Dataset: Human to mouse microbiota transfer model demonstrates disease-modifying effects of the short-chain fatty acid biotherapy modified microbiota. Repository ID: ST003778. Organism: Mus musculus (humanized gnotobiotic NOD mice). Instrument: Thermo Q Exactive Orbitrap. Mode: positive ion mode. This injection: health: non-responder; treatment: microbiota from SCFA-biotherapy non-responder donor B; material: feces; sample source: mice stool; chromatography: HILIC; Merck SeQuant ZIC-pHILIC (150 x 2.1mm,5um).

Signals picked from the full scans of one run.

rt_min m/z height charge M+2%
4.07 533.295 4.4e6 1 -
4.07 478.293 2.4e6 - -
4.07 573.299 1.6e6 - -
4.07 503.289 1.1e6 - -
4.09 323.259 3.5e6 - -
4.09 264.181 2.9e6 - -
4.09 325.274 2.8e6 - -
4.09 352.224 2.5e6 - -
4.09 409.313 2.2e6 - -
4.09 353.232 2.0e6 - -
4.09 543.283 1.9e6 - -
4.09 234.149 1.8e6 - -
4.09 408.213 1.8e6 - -
4.09 608.387 1.5e6 - -
4.09 589.303 1.4e6 - -
4.09 247.155 1.3e6 - -
4.09 429.306 1.3e6 - -
4.09 251.186 1.2e6 - -
4.10 333.264 4.8e6 - -
4.10 525.377 3.6e6 - -
4.10 163.133 2.8e6 - -
4.10 480.345 2.4e6 - -
4.10 392.286 2.1e6 - -
4.10 586.296 1.8e6 - -
4.10 564.360 1.5e6 - -
4.12 374.229 3.2e6 - -
4.12 542.326 3.2e6 - -
4.12 668.435 3.0e6 - -
4.12 584.325 2.3e6 - -
4.12 480.308 2.1e6 - -
4.12 321.243 2.0e6 - -
4.12 452.277 2.0e6 - -
4.12 213.149 1.9e6 - -
4.12 249.149 1.2e6 - -
4.13 482.325 3.3e6 - -
4.13 438.298 1.5e6 - -
4.13 658.412 1.4e6 - -
4.13 230.139 1.4e6 - -
4.16 395.234 4.6e6 - -
4.16 422.311 3.7e6 - -
4.16 521.343 2.8e6 - -
4.16 443.218 1.9e6 - -
4.16 508.374 1.7e6 - -
4.16 289.254 1.5e6 - -
4.16 696.431 1.3e6 - -
4.16 378.313 1.2e6 - -
4.18 455.297 5.0e6 - -
4.18 346.259 3.2e6 - -
4.18 653.367 2.0e6 - -
4.18 445.234 1.9e6 - -
4.18 362.211 1.2e6 - -
4.18 459.382 1.1e6 - -
4.19 412.270 1.9e6 - -
4.21 457.369 5.4e6 1 -
4.21 256.264 4.4e6 - -
4.21 283.283 3.7e6 - -
4.21 505.267 2.5e6 - -
4.21 483.364 2.2e6 - -
4.21 423.363 1.9e6 - -
4.21 355.248 1.7e6 - -
4.21 415.291 1.3e6 - -
4.21 414.260 1.2e6 - -
4.21 832.573 1.1e6 - -
4.22 680.518 2.1e6 - -
4.22 304.285 1.9e6 - -
4.22 357.206 1.4e6 - -
4.22 423.275 1.3e6 - -
4.22 373.236 1.1e6 - -
4.22 530.371 1.1e6 - -
4.24 492.235 2.4e6 - -
4.24 642.420 2.2e6 - -
4.24 432.281 2.0e6 - -
4.24 519.283 1.8e6 - -
4.24 364.224 1.7e6 - -
4.24 331.248 1.6e6 - -
4.24 456.299 1.4e6 - -
4.24 487.343 1.4e6 - -
4.24 273.183 1.4e6 - -
4.25 357.280 4.1e6 - -
4.25 316.321 3.6e6 - -
4.25 339.253 3.1e6 - -
4.25 476.307 2.5e6 - -
4.25 335.222 2.1e6 - -
4.25 669.439 1.4e6 - -
4.25 378.203 1.3e6 - -
4.25 696.425 1.2e6 - -
4.25 423.319 1.2e6 - -
4.25 339.194 1.1e6 - -
4.25 370.260 1.1e6 - -
4.27 411.330 6.0e6 - -
4.27 411.193 2.7e6 - -
4.27 195.139 1.9e6 - -
4.27 567.320 1.7e6 - -
4.27 414.155 1.7e6 - -
4.27 177.055 1.2e6 - -
4.27 389.270 1.2e6 - -
4.27 510.390 1.1e6 - -
4.27 764.605 1.1e6 - -
4.28 494.322 2.7e6 - -
4.28 498.347 2.4e6 - -
4.28 343.285 1.8e6 - -
4.28 518.319 1.7e6 1 -
4.28 427.266 1.6e6 - -
4.28 370.234 1.2e6 - -
4.28 474.296 1.2e6 - -
4.28 386.217 1.2e6 - -
4.28 414.231 1.2e6 - -
4.30 516.301 2.2e6 - -
4.30 359.279 1.9e6 - -
4.30 410.292 1.6e6 - -
4.30 212.095 1.1e6 - -
4.31 280.175 1.4e6 - -
4.31 191.107 1.1e6 - -
4.31 244.191 1.1e6 - -
4.33 385.213 2.0e6 - -
4.33 377.232 1.8e6 - -
4.33 412.333 1.3e6 - -
4.33 562.338 1.2e6 - -
4.34 330.240 2.9e6 - -
4.34 360.214 2.3e6 - -
4.34 413.174 1.2e6 - -
4.34 495.330 1.1e6 - -
4.36 455.351 3.7e6 - -
4.36 471.346 2.1e6 - -
4.36 257.175 1.3e6 - -
4.36 388.254 1.2e6 - -
4.37 596.345 1.2e6 - -
4.39 375.273 2.2e6 - -
4.39 440.361 2.0e6 - -
4.39 376.225 1.9e6 - -
4.39 604.307 1.4e6 - -
4.39 338.209 1.2e6 - -
4.39 489.358 1.1e6 - -
4.40 313.177 1.5e6 - -
4.40 483.331 1.1e6 - -
4.42 351.217 1.3e6 - -
4.42 696.422 1.1e6 - -
4.43 303.171 5.1e6 1 -
4.43 390.286 1.2e6 - -
4.45 361.295 2.4e6 - -
4.45 437.302 1.7e6 - -
4.45 458.345 1.3e6 - -
4.46 471.282 5.4e6 1 -
4.46 595.341 1.7e6 - -
4.46 342.240 1.6e6 - -
4.48 442.206 2.0e6 - -
4.48 344.227 1.4e6 - -
4.48 362.160 1.2e6 - -
4.49 416.247 2.1e6 - -
4.49 561.330 1.4e6 - -
4.51 316.224 2.0e6 - -
4.52 444.297 3.1e6 - -
4.52 321.147 2.3e6 - -
4.52 324.217 2.0e6 - -
4.52 473.363 1.9e6 - -
4.52 289.294 1.9e6 - -
4.52 375.216 1.6e6 - -
4.52 333.207 1.2e6 - -
4.52 368.219 1.2e6 - -
4.52 429.205 1.2e6 - -
4.52 474.364 1.1e6 - -
4.54 394.227 1.8e6 - -
4.54 434.182 1.2e6 - -
4.54 524.318 1.1e6 - -
4.55 379.306 1.7e6 - -
4.57 265.155 4.4e6 1 -
4.57 263.142 3.5e6 - -
4.57 265.098 1.7e6 - -
4.58 628.404 1.8e6 - -
4.58 430.280 1.4e6 - -
4.58 253.071 1.1e6 - -
4.58 553.295 1.1e6 - -
4.60 428.266 3.8e6 - -
4.60 431.219 2.9e6 - -
4.60 442.282 2.8e6 1 -
4.60 943.527 1.6e6 - -
4.60 445.299 1.3e6 - -
4.61 430.317 4.5e6 1 -
4.61 401.208 3.9e6 1 -
4.61 374.247 2.6e6 - -
4.61 432.166 2.6e6 - -
4.61 255.087 2.1e6 - -
4.61 114.092 1.9e6 - -
4.61 418.262 1.5e6 - -
4.61 386.253 1.5e6 - -
4.63 621.312 4.4e6 1 -
4.63 603.303 2.6e6 - -
4.63 241.071 1.1e6 - -
4.63 518.350 1.1e6 - -
4.64 428.301 4.2e6 1 -
4.64 450.177 3.8e6 1 -
4.64 448.281 3.0e6 - -
4.64 377.290 1.9e6 - -
4.64 620.341 1.9e6 - -
4.64 361.215 1.2e6 - -
4.64 305.151 1.2e6 - -
4.66 402.286 3.1e6 - -
4.66 510.328 2.5e6 - -
4.66 411.237 2.0e6 - -
4.66 400.270 1.9e6 1 -
